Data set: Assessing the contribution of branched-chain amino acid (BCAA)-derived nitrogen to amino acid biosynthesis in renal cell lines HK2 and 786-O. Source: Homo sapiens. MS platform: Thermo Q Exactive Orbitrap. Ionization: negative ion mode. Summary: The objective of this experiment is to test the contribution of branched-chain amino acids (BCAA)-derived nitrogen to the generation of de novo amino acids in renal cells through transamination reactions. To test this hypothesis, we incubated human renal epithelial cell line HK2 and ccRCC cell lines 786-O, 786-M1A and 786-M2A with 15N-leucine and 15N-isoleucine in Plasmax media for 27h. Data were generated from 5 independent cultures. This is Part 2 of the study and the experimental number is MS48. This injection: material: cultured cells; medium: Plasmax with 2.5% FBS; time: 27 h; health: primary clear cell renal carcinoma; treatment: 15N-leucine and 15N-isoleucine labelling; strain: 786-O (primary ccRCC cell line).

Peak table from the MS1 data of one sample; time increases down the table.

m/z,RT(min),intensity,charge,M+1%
312.010,2.40,5.1e4,-,-
108.021,2.42,5.8e4,-,-
292.766,2.42,5.2e4,-,-
134.973,2.42,5.1e4,-,-
252.883,2.44,1.1e5,-,-
199.133,2.44,6.5e4,-,-
371.065,2.44,5.5e4,-,-
239.128,2.44,4.9e4,-,-
105.936,2.46,6.5e5,-,-
162.959,2.46,3.2e5,-,-
116.934,2.46,3.2e5,-,-
203.834,2.46,2.1e5,-,-
125.900,2.46,2.0e5,-,-
313.930,2.46,1.0e5,-,-
213.185,2.46,8.1e4,-,-
244.905,2.46,7.0e4,-,-
337.905,2.46,6.8e4,-,-
294.764,2.46,6.8e4,-,-
330.170,2.46,5.6e4,-,-
250.036,2.46,5.1e4,-,-
222.121,2.46,4.9e4,-,-
105.055,2.46,4.7e4,-,-
77.013,2.48,3.6e5,-,-
110.024,2.48,6.3e4,-,-
135.970,2.50,2.6e5,-,-
219.186,2.50,9.0e4,-,-
305.175,2.50,5.4e4,-,-
204.912,2.50,5.2e4,-,-
281.150,2.53,1.3e5,-,-
244.170,2.53,1.1e5,-,-
152.071,2.53,7.7e4,-,-
152.986,2.53,7.1e4,-,-
153.091,2.53,5.5e4,-,-
241.217,2.53,5.4e4,-,-
171.960,2.53,4.9e4,-,-
174.059,2.55,1.7e5,-,-
177.091,2.55,1.2e5,-,-
75.007,2.55,1.1e5,-,-
149.060,2.55,9.7e4,-,-
500.277,2.55,9.6e4,-,-
325.183,2.55,7.7e4,-,-
464.313,2.55,6.5e4,-,-
285.798,2.55,6.3e4,-,-
206.046,2.55,5.2e4,-,-
219.207,2.55,4.7e4,-,-
138.019,2.57,6.9e5,-,-
129.092,2.57,5.1e5,-,-
203.868,2.57,1.4e5,-,-
256.235,2.57,1.3e5,-,-
130.931,2.57,1.3e5,-,-
284.267,2.57,8.4e4,-,-
277.143,2.57,7.0e4,-,-
524.276,2.57,6.3e4,-,-
116.928,2.59,7.4e5,-,-
154.087,2.59,6.1e5,-,-
116.934,2.59,5.0e5,-,-
115.040,2.59,4.4e5,-,-
214.832,2.59,3.9e5,-,-
281.248,2.59,3.8e5,1,17
125.899,2.59,2.1e5,-,-
260.128,2.59,1.8e5,-,-
129.019,2.59,1.8e5,-,-
227.201,2.59,1.6e5,-,-
205.866,2.59,1.5e5,-,-
171.102,2.59,1.5e5,-,-
436.282,2.59,1.3e5,-,-
480.308,2.59,7.1e4,-,-
121.065,2.59,6.0e4,-,-
582.339,2.59,5.0e4,-,-
194.868,2.61,5.3e5,-,-
196.866,2.61,4.4e5,-,-
231.080,2.61,2.1e5,-,-
157.050,2.61,1.5e5,-,-
189.076,2.61,1.4e5,-,-
198.864,2.61,1.4e5,-,-
341.280,2.61,1.2e5,-,-
307.166,2.61,6.6e4,-,-
387.165,2.61,6.1e4,-,-
131.071,2.61,5.9e4,-,-
371.058,2.63,8.1e5,-,-
421.213,2.63,7.6e5,-,-
217.064,2.63,6.6e5,-,-
153.071,2.63,6.5e5,-,-
103.040,2.63,6.0e5,-,-
267.064,2.63,5.7e5,-,-
203.049,2.63,5.6e5,-,-
138.086,2.63,5.2e5,-,-
85.029,2.63,5.0e5,-,-
146.027,2.63,4.4e5,-,-
136.070,2.63,3.8e5,-,-
245.056,2.63,3.8e5,-,-
126.060,2.63,3.3e5,-,-
181.070,2.63,2.8e5,-,-
134.047,2.63,2.4e5,-,-
115.003,2.63,2.0e5,-,-
132.867,2.63,1.8e5,-,-
394.168,2.63,8.1e4,-,-
91.996,2.63,6.1e4,-,-
143.034,2.63,5.8e4,-,-
98.066,2.63,4.9e4,-,-
448.363,2.65,5.2e5,-,-
223.074,2.65,3.7e5,-,-
240.103,2.65,3.3e5,-,-
117.055,2.65,2.4e5,-,-
273.083,2.65,1.9e5,-,-
188.092,2.65,1.6e5,-,-
145.050,2.65,1.5e5,-,-
191.082,2.65,1.4e5,-,-
272.014,2.65,6.7e4,-,-
226.107,2.65,5.7e4,-,-
94.977,2.65,5.3e4,-,-
238.121,2.65,5.1e4,-,-
137.035,2.67,1.7e5,-,-
433.116,2.67,1.6e5,-,-
192.033,2.67,1.4e5,-,-
162.022,2.67,1.2e5,-,-
187.060,2.67,7.3e4,-,-
268.059,2.69,8.2e5,-,-
435.024,2.69,2.2e5,-,-
311.028,2.69,1.9e5,-,-
351.020,2.69,1.4e5,-,-
134.865,2.69,6.7e4,-,-
356.040,2.69,6.6e4,-,-
213.011,2.69,6.4e4,-,-
482.253,2.69,5.1e4,-,-
87.008,2.71,4.7e5,-,-
103.999,2.71,4.6e5,-,-
76.970,2.71,1.9e5,-,-
416.991,2.71,1.0e5,-,-
456.984,2.71,6.3e4,-,-
88.040,2.73,1.1e5,-,-
424.174,2.73,9.9e4,-,-
454.316,2.73,7.5e4,-,-
211.133,2.73,6.7e4,-,-
395.243,2.73,5.3e4,-,-
89.024,2.80,4.2e5,-,-
205.831,2.82,2.2e5,-,-
76.970,2.82,1.9e5,-,-
78.919,2.82,1.2e5,-,-
218.067,2.82,8.8e4,-,-
195.032,2.82,6.4e4,-,-
219.139,2.82,4.9e4,-,-
125.900,2.84,2.8e5,-,-
146.082,2.84,2.3e5,-,-
130.050,2.84,2.0e5,-,-
80.917,2.84,1.4e5,-,-
318.028,2.84,9.9e4,-,-
223.797,2.84,7.5e4,-,-
218.085,2.84,6.5e4,-,-
244.099,2.84,6.1e4,-,-
262.066,2.86,2.0e5,1,7
132.012,2.86,1.3e5,-,-
368.030,2.86,1.1e5,-,-
470.045,2.86,7.5e4,-,-
180.066,2.86,6.7e4,-,-
302.059,2.86,5.0e4,-,-
473.994,2.86,5.0e4,-,-
200.002,2.86,4.8e4,-,-
392.068,2.88,6.1e5,1,16
240.084,2.88,5.5e5,1,12
322.076,2.88,2.9e5,-,-
300.026,2.88,2.7e5,1,11
426.285,2.88,2.3e5,1,27
88.040,2.88,1.9e5,-,-
189.033,2.88,1.7e5,-,-
346.049,2.88,1.2e5,-,-
321.080,2.88,6.4e4,-,-
155.046,2.88,4.9e4,-,-
186.149,2.88,4.9e4,-,-
133.086,2.88,4.7e4,-,-
303.080,2.90,2.8e5,1,10
298.028,2.90,2.7e5,-,-
459.195,2.90,8.2e4,-,-
452.013,2.90,6.2e4,-,-
219.207,2.90,5.4e4,-,-
199.133,2.90,5.3e4,-,-
114.901,2.90,4.8e4,-,-
254.079,2.90,4.8e4,-,-
110.975,2.92,1.7e5,-,-
170.996,2.95,3.7e5,-,-
128.035,2.95,3.3e5,-,-
218.117,2.95,8.3e4,-,-
144.030,2.97,6.4e4,-,-
99.081,2.97,5.0e4,-,-
175.060,2.97,4.7e4,-,-
180.033,2.99,6.2e4,-,-
166.017,3.01,3.2e5,-,-
222.914,3.03,5.3e4,-,-
243.080,3.06,2.2e5,-,-
148.007,3.06,9.8e4,-,-
154.947,3.08,5.4e5,-,-
103.999,3.08,4.7e5,-,-
166.017,3.08,4.0e5,-,-
170.996,3.08,3.9e5,-,-
82.954,3.08,2.3e5,-,-
216.087,3.08,2.1e5,-,-
190.071,3.10,8.7e4,-,-
198.034,3.10,5.2e4,-,-
134.047,3.14,2.8e5,-,-
82.954,3.14,2.7e5,-,-
